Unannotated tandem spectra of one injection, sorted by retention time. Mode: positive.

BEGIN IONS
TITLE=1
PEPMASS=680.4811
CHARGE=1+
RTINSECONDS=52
663.4550 100
674.7977 9
675.1323 5
680.4753 41
END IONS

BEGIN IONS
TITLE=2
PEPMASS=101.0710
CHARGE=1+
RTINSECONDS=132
59.0606 100
101.0710 11
END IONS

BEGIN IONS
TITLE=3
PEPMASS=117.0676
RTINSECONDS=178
70.0653 26
71.0686 100
END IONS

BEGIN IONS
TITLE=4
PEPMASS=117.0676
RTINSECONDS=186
70.0653 27
71.0686 100
END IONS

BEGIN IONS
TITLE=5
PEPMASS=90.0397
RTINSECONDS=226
61.0080 14
62.9881 13
72.0808 100
END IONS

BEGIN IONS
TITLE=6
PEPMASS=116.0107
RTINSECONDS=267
70.0652 100
87.8753 3
98.9843 12
103.0079 3
END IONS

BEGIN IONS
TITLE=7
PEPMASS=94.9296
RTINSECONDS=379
68.0496 4
76.0788 3
78.0398 3
94.9296 100
END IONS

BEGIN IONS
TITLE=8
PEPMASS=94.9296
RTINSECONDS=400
54.0341 3
68.0496 8
78.0339 5
88.0499 2
94.9297 100
END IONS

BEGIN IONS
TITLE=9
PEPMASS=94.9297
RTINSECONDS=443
54.0341 4
68.0496 7
68.0766 5
78.0065 5
88.9740 4
94.9297 100
END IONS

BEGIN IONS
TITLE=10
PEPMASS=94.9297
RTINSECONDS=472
52.9198 5
68.0496 9
78.0340 12
79.9143 5
89.9484 6
94.9297 100
END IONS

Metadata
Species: Komagataella phaffii
Mass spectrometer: Q Exactive HF
Preparation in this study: SeQuant ZIC-pHILIC column (150x2.1 mm, 5 um); A: 90% ammonium bicarbonate pH 9.2 / 10% ACN, B: ACN; Q Exactive HF, positive mode, DDA with inclusion list, NCE 10 and 30.
Sample: method: ZIC-pHILIC positive DDA, NCE 10
Study: Komagataella phaffii metabolites Zic-pHILIC
